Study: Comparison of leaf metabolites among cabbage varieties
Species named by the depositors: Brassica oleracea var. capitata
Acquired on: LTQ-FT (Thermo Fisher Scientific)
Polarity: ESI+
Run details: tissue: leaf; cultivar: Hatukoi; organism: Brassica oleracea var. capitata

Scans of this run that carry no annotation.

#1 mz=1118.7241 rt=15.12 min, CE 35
1086.729 (100)

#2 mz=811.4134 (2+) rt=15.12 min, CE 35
665.796 (6), 666.599 (9), 680.077 (44), 680.922 (10), 722.701 (16), 727.678 (5), 736.635 (100), 737.383 (22), 788.061 (17), 788.893 (7), 794.038 (7), 801.730 (7), 1065.475 (8), 1066.465 (6), 1164.504 (15), 1165.587 (12), 1221.586 (5), 1222.582 (5)

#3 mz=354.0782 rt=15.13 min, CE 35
130.140 (4), 177.061 (9), 208.000 (14), 224.993 (100), 279.018 (12)

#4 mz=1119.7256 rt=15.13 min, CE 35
683.277 (51), 790.770 (100), 988.237 (77)

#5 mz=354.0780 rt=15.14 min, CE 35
130.149 (3), 177.089 (8), 207.972 (13), 225.023 (100), 279.006 (11)

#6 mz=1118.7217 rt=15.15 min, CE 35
488.193 (100)

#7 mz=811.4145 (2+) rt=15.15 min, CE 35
666.192 (13), 680.161 (46), 680.962 (13), 722.945 (9), 723.555 (4), 736.651 (100), 737.482 (25), 788.212 (17), 788.914 (6), 793.292 (6), 794.128 (5), 801.919 (5), 1065.483 (5), 1066.437 (7), 1164.589 (11), 1165.558 (15), 1221.530 (5), 1222.547 (6)

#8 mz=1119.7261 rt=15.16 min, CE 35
648.522 (20), 713.226 (100), 816.911 (50), 875.322 (38), 1087.394 (14), 1091.856 (31)

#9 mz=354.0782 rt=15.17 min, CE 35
130.157 (4), 177.101 (8), 207.974 (12), 225.129 (100), 279.132 (10), 336.008 (2)

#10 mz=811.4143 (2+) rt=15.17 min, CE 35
666.311 (14), 679.817 (14), 680.495 (48), 722.643 (13), 728.187 (7), 736.705 (100), 737.534 (33), 788.303 (24), 789.019 (6), 793.973 (7), 801.921 (5), 1065.596 (6), 1066.608 (7), 1164.440 (14), 1165.532 (14), 1166.576 (5), 1221.494 (5), 1222.644 (7)

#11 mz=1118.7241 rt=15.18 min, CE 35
1068.106 (100)

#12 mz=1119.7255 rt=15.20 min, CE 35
920.611 (100), 993.660 (14), 1092.738 (6)

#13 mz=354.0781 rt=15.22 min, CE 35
130.155 (4), 177.084 (9), 207.920 (12), 225.050 (100), 279.001 (10), 336.008 (2)

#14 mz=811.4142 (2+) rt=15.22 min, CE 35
666.089 (11), 679.832 (24), 680.484 (30), 722.320 (5), 723.140 (10), 736.618 (100), 737.455 (21), 787.948 (12), 788.761 (9), 793.184 (6), 794.041 (7), 994.482 (4), 1065.557 (7), 1164.528 (15), 1165.474 (12), 1166.511 (4), 1221.615 (6), 1222.496 (6)

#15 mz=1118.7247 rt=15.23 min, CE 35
666.407 (100)

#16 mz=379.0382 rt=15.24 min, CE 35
310.023 (36), 310.982 (100)

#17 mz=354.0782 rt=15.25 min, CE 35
130.126 (3), 177.128 (8), 207.953 (13), 224.983 (100), 278.986 (10)

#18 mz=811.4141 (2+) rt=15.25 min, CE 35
666.162 (10), 680.185 (53), 681.092 (11), 722.769 (12), 723.509 (6), 728.006 (6), 736.704 (100), 737.468 (26), 788.017 (8), 788.629 (13), 793.188 (6), 794.156 (7), 801.730 (5), 1065.495 (5), 1066.595 (6), 1164.551 (10), 1165.608 (14), 1222.496 (6)

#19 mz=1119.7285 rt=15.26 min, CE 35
665.211 (40), 696.073 (100), 971.768 (46)

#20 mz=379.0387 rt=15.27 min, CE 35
310.038 (38), 310.963 (100)

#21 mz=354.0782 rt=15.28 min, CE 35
130.133 (4), 177.098 (9), 207.989 (12), 225.031 (100), 279.042 (10), 336.114 (2)

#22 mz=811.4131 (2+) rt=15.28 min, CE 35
665.802 (10), 666.550 (9), 680.106 (49), 681.077 (11), 722.670 (13), 727.754 (5), 736.594 (100), 737.466 (26), 788.166 (24), 789.058 (6), 793.321 (9), 794.116 (5), 801.891 (5), 1065.468 (8), 1164.553 (16), 1165.576 (10), 1221.620 (7), 1222.614 (7)

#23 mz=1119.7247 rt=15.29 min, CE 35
769.065 (100)

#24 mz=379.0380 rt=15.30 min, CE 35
310.127 (37), 311.016 (100)

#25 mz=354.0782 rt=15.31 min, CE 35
130.119 (4), 177.022 (8), 207.988 (12), 224.984 (100), 279.091 (12)

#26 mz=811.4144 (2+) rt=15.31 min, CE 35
666.131 (18), 667.054 (6), 680.163 (70), 681.029 (12), 723.047 (18), 736.340 (46), 736.994 (100), 737.909 (6), 788.217 (22), 788.952 (6), 793.325 (7), 793.993 (7), 1065.602 (6), 1066.555 (7), 1164.490 (17), 1165.535 (19), 1221.567 (6), 1222.526 (10)

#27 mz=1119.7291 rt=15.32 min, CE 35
649.408 (100), 876.880 (42), 896.912 (29)

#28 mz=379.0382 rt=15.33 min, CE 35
310.054 (40), 310.958 (100)

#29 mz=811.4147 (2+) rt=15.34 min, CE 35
665.735 (4), 666.431 (8), 680.208 (40), 680.971 (12), 722.297 (5), 723.075 (13), 736.691 (100), 737.471 (25), 787.779 (4), 788.572 (18), 793.290 (4), 794.133 (4), 1065.428 (5), 1066.494 (5), 1164.548 (11), 1165.549 (12), 1166.557 (5), 1222.615 (6)

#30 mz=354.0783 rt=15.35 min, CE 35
130.159 (3), 177.032 (8), 207.914 (13), 225.017 (100), 279.042 (11), 335.988 (2)

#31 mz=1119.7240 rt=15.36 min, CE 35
665.198 (66), 719.529 (48), 806.977 (27), 914.256 (29), 984.816 (77), 1007.597 (100), 1055.087 (31)

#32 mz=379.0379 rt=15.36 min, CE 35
310.013 (32), 310.990 (100)

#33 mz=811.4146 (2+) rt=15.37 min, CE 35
665.872 (7), 666.559 (8), 679.849 (24), 680.492 (32), 722.619 (13), 727.758 (5), 736.601 (100), 737.465 (17), 788.139 (19), 793.144 (8), 794.055 (5), 802.123 (4), 994.435 (4), 1065.527 (7), 1066.556 (4), 1164.505 (14), 1165.522 (11), 1221.570 (7)

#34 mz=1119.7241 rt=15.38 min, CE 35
609.336 (43), 649.441 (100), 810.402 (59), 836.511 (25), 1028.823 (18)

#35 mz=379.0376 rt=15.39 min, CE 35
310.170 (42), 311.099 (100)

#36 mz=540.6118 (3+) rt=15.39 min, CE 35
300.456 (13), 325.526 (45), 337.417 (32), 376.807 (20), 379.202 (100), 393.209 (13), 419.265 (36), 472.550 (20), 510.426 (13), 512.441 (15), 522.797 (66), 523.507 (27), 680.028 (14), 736.514 (61), 742.348 (15), 746.234 (20), 786.999 (18), 837.774 (14)

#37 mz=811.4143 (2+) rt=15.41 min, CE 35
666.164 (11), 680.101 (54), 680.957 (10), 722.734 (15), 736.630 (100), 737.490 (25), 788.191 (18), 789.131 (4), 793.628 (9), 801.744 (5), 994.522 (4), 1065.503 (6), 1066.457 (4), 1164.546 (15), 1165.548 (10), 1166.511 (5), 1221.537 (7), 1222.562 (7)

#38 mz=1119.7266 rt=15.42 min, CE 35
565.254 (15), 936.313 (23), 1061.741 (100), 1101.042 (72)

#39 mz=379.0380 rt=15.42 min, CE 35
309.979 (31), 310.995 (100)

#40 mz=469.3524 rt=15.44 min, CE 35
211.118 (30), 225.250 (22), 247.016 (21), 259.163 (21), 279.196 (50), 328.973 (26), 340.296 (18), 345.812 (51), 347.949 (19), 355.336 (34), 375.955 (100), 387.007 (29), 392.311 (24), 394.049 (96), 402.280 (73), 409.745 (20), 416.971 (41), 451.016 (83)

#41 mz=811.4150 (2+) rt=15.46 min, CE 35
666.063 (9), 679.800 (24), 680.480 (34), 722.611 (12), 727.661 (4), 736.558 (100), 737.472 (18), 787.841 (9), 788.471 (7), 793.588 (6), 801.742 (6), 994.418 (4), 1065.477 (7), 1164.528 (14), 1165.573 (11), 1166.552 (4), 1221.595 (6), 1222.567 (4)

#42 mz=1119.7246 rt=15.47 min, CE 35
1050.589 (100), 1101.522 (25)

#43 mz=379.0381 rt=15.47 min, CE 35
310.055 (42), 310.952 (100)

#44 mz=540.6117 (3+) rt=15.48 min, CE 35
340.903 (45), 361.468 (16), 372.981 (16), 379.159 (36), 465.451 (23), 469.806 (59), 481.344 (28), 489.816 (27), 497.950 (17), 501.258 (100), 504.639 (24), 509.716 (80), 522.145 (22), 523.224 (56), 525.463 (56), 679.714 (44), 736.379 (100), 765.643 (23)

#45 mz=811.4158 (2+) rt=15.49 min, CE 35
665.863 (5), 666.477 (9), 680.170 (48), 681.006 (12), 722.755 (11), 727.733 (5), 736.685 (100), 737.529 (17), 788.216 (19), 789.047 (7), 793.760 (6), 1065.475 (5), 1066.503 (5), 1164.513 (9), 1165.534 (13), 1166.657 (5), 1221.639 (5), 1222.615 (5)

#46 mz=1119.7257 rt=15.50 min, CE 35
571.283 (100), 739.872 (37), 766.338 (16), 938.579 (72), 963.128 (41)

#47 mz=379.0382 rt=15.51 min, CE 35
310.153 (42), 311.018 (100)

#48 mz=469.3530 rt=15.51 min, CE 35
230.225 (16), 307.078 (26), 318.334 (15), 321.119 (15), 339.960 (100), 353.899 (17), 384.229 (18), 387.817 (35), 394.083 (55), 396.887 (24), 414.339 (26), 422.446 (53), 424.464 (21), 425.364 (15), 442.092 (30), 450.748 (76), 457.139 (18), 459.885 (30)

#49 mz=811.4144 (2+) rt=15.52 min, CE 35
666.119 (12), 680.101 (51), 680.964 (9), 722.667 (10), 736.609 (100), 737.456 (19), 788.163 (21), 788.994 (4), 792.810 (3), 793.617 (9), 801.739 (5), 994.469 (4), 1065.544 (7), 1066.546 (4), 1164.504 (17), 1165.559 (11), 1221.538 (5), 1222.645 (4)

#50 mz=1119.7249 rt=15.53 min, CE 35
721.501 (30), 859.712 (23), 878.199 (34), 988.818 (100), 1008.408 (35), 1062.376 (20)

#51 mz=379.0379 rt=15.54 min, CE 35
309.980 (33), 310.943 (100)

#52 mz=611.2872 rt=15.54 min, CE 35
195.121 (15), 196.140 (8), 236.149 (7), 365.221 (5), 366.252 (15), 367.189 (5), 368.264 (7), 369.219 (10), 397.255 (45), 398.267 (97), 399.292 (26), 436.378 (10), 437.243 (13), 448.244 (45), 449.244 (100), 450.208 (34), 578.219 (30), 579.252 (13)

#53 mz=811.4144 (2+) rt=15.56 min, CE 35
666.464 (12), 680.139 (50), 680.975 (12), 722.319 (5), 723.039 (12), 736.658 (100), 737.493 (25), 787.872 (5), 788.541 (17), 793.336 (8), 794.084 (5), 1065.413 (5), 1066.504 (7), 1164.573 (13), 1165.607 (13), 1166.544 (6), 1221.584 (5), 1222.580 (6)

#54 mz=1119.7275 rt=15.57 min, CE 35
445.475 (60), 588.438 (99), 609.215 (38), 740.330 (29), 907.887 (80), 992.890 (100)

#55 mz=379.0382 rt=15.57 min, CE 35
309.982 (33), 310.984 (100)

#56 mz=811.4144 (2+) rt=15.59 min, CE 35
666.115 (12), 679.837 (23), 680.518 (31), 722.635 (13), 727.651 (5), 736.607 (100), 737.424 (17), 787.826 (9), 788.520 (15), 793.100 (6), 794.071 (4), 801.809 (6), 1065.485 (6), 1066.555 (4), 1164.475 (14), 1165.542 (12), 1221.561 (5), 1222.555 (4)

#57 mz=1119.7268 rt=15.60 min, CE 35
610.327 (19), 662.333 (61), 823.101 (21), 855.280 (53), 891.485 (68), 948.838 (100), 1091.875 (14), 1101.061 (22)

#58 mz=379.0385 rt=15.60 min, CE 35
309.995 (31), 310.937 (100)

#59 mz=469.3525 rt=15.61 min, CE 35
161.952 (27), 178.895 (82), 243.892 (16), 276.263 (18), 339.128 (14), 340.165 (100), 350.074 (17), 350.820 (11), 376.250 (13), 389.673 (13), 393.993 (42), 395.326 (15), 396.085 (25), 417.659 (49), 422.830 (15), 436.007 (13), 449.192 (12), 452.226 (13)

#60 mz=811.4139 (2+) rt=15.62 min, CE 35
665.836 (6), 666.642 (8), 680.111 (46), 680.973 (10), 722.650 (10), 736.630 (100), 737.502 (16), 788.189 (17), 789.155 (5), 793.621 (9), 801.713 (5), 1065.475 (8), 1066.432 (5), 1164.503 (13), 1165.642 (12), 1166.560 (4), 1221.569 (6), 1222.616 (6)

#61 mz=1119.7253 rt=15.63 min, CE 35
547.394 (71), 610.373 (30), 759.432 (100), 961.731 (97)

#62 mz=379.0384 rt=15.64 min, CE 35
309.984 (32), 310.975 (100)

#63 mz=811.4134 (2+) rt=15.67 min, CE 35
666.232 (9), 680.125 (50), 681.089 (12), 722.444 (7), 723.212 (9), 736.652 (100), 737.496 (25), 788.219 (18), 789.030 (7), 793.676 (10), 801.623 (4), 994.407 (4), 1065.498 (6), 1066.414 (7), 1164.552 (13), 1165.588 (13), 1221.514 (6), 1222.528 (6)

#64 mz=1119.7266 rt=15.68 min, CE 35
592.775 (54), 627.079 (50), 872.166 (76), 962.741 (16), 1015.723 (27), 1030.067 (100), 1075.898 (91), 1084.122 (26), 1091.516 (83), 1101.722 (79)

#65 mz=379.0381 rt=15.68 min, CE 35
309.965 (31), 310.979 (100)

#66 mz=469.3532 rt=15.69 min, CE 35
162.107 (31), 179.050 (60), 267.036 (13), 274.854 (9), 296.252 (15), 306.164 (12), 308.070 (25), 317.681 (11), 324.144 (17), 340.141 (100), 371.187 (12), 377.172 (26), 423.169 (35), 425.131 (13), 441.128 (44), 451.235 (61), 452.206 (22), 459.764 (28)

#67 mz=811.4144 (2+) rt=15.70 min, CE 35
666.270 (13), 680.254 (53), 722.729 (12), 727.690 (4), 736.659 (100), 737.457 (21), 788.197 (15), 788.880 (4), 793.323 (6), 794.125 (4), 801.744 (5), 994.484 (5), 1065.532 (6), 1066.550 (7), 1164.555 (11), 1165.540 (13), 1221.584 (5), 1222.537 (5)

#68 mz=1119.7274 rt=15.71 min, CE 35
494.295 (48), 831.326 (76), 943.887 (34), 960.357 (40), 1080.259 (100), 1101.524 (43)

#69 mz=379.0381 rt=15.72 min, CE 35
309.974 (30), 310.942 (100)

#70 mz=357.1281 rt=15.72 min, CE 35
170.956 (8), 178.228 (36), 187.203 (11), 195.191 (30), 198.166 (6), 228.142 (8), 243.075 (8), 244.298 (22), 281.070 (6), 294.333 (7), 303.915 (7), 309.029 (9), 309.845 (8), 311.177 (16), 325.300 (11), 329.010 (8), 339.235 (100), 339.993 (34)

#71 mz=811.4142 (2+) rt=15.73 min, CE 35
665.745 (5), 666.569 (9), 680.071 (46), 680.924 (11), 722.646 (12), 727.824 (5), 736.639 (100), 737.482 (23), 788.336 (23), 793.232 (7), 794.014 (4), 801.731 (4), 1065.508 (9), 1066.518 (7), 1164.550 (13), 1165.536 (12), 1221.619 (5), 1222.568 (6)

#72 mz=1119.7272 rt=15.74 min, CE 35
723.039 (15), 1054.053 (100), 1065.699 (18)

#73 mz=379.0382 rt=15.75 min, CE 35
309.966 (31), 310.983 (100)

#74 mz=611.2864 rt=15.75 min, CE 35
195.090 (14), 196.159 (7), 236.216 (9), 365.173 (7), 366.197 (12), 368.201 (4), 369.253 (8), 397.191 (40), 398.248 (100), 399.296 (32), 436.354 (9), 437.254 (9), 438.123 (5), 448.226 (41), 449.204 (94), 450.216 (39), 578.329 (27), 579.205 (12)
